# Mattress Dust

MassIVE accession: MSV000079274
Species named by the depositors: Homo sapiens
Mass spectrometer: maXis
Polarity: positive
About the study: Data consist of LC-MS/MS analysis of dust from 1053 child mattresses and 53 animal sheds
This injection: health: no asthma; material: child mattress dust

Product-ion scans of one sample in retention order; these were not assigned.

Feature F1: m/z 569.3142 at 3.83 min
intense (>40%):
569.3144

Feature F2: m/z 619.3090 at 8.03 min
intense (>40%):
619.3100
faint (<10%):
499.3591	500.3636	501.3655	539.3405

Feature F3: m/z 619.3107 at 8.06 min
intense (>40%):
619.3103
faint (<10%):
133.0828	142.9369	239.0937	499.3599	500.3654	515.3626	539.3510

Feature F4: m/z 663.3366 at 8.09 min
intense (>40%):
663.3354
faint (<10%):
543.3789

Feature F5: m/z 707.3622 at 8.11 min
intense (>40%):
707.3607
faint (<10%):
587.4110	607.4336

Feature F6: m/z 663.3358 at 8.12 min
intense (>40%):
663.3351
faint (<10%):
543.3914

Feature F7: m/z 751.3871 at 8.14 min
intense (>40%):
751.3856
faint (<10%):
649.4456	650.4509

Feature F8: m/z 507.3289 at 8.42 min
intense (>40%):
507.3287
faint (<10%):
421.2141

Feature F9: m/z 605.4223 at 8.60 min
intense (>40%):
605.4229

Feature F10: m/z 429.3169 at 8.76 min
intense (>40%):
427.2082	429.3181
moderate (10-40%):
142.9355	324.3256
faint (<10%):
325.3323

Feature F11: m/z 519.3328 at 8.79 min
intense (>40%):
519.3302
moderate (10-40%):
162.9891	333.1837	517.3682
faint (<10%):
144.0749	160.9721	166.0889	177.1082	181.0014	221.1356	359.2080	376.2185	377.2130	439.2079

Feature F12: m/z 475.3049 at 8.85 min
intense (>40%):
475.3036
moderate (10-40%):
133.0856
faint (<10%):
144.0745	177.1100	289.1606	377.2224

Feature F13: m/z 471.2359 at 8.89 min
intense (>40%):
471.2359
moderate (10-40%):
142.9394
faint (<10%):
144.0720	391.2792

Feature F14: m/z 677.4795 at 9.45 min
intense (>40%):
677.4779
faint (<10%):
177.1072

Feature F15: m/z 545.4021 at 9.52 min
intense (>40%):
545.4003

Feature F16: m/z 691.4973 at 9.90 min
intense (>40%):
691.4940

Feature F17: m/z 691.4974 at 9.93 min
intense (>40%):
691.4962

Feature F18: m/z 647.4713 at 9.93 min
intense (>40%):
647.4721
faint (<10%):
133.0832

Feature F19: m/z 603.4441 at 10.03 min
intense (>40%):
603.4437

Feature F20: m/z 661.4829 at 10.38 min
intense (>40%):
661.4855

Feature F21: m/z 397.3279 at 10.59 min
intense (>40%):
397.3269
moderate (10-40%):
382.4055
faint (<10%):
352.3894	364.4007

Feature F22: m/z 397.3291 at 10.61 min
intense (>40%):
397.3284
moderate (10-40%):
382.4007
faint (<10%):
364.3978

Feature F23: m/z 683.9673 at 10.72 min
intense (>40%):
133.0855	144.0746	166.0877	177.1080	377.2150
moderate (10-40%):
175.0946	188.0969	210.1207

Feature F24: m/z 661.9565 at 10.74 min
intense (>40%):
133.0844	144.0770	166.0864	421.2365
moderate (10-40%):
177.1100	210.1106	221.1338	333.1934

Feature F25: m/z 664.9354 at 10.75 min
intense (>40%):
664.9359
moderate (10-40%):
144.0730
faint (<10%):
188.1013	210.1118	333.1872	377.2107

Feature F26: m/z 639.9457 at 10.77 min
intense (>40%):
133.0839	144.0746	177.1116	421.2290
moderate (10-40%):
166.0870	377.2089

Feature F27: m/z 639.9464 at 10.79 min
intense (>40%):
131.0686	133.0858	144.0743	166.0889	177.1102	265.1664	377.2143
moderate (10-40%):
155.0967	289.1583	427.3086

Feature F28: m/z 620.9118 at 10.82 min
intense (>40%):
620.9084
moderate (10-40%):
133.0859
faint (<10%):
144.0740	177.1095	221.1359	333.1874	421.2475

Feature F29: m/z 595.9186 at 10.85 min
intense (>40%):
133.0847	166.0880	177.1103	221.1371	265.1593	421.2374
moderate (10-40%):
144.0751	333.1913	377.2148	525.2808

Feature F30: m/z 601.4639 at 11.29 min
intense (>40%):
601.4639

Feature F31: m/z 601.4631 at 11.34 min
intense (>40%):
601.4629

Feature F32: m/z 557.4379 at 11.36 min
intense (>40%):
557.4369

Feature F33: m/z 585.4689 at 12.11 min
intense (>40%):
585.4709
faint (<10%):
583.4484

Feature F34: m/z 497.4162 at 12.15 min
intense (>40%):
497.4179
moderate (10-40%):
250.2524
faint (<10%):
251.2558
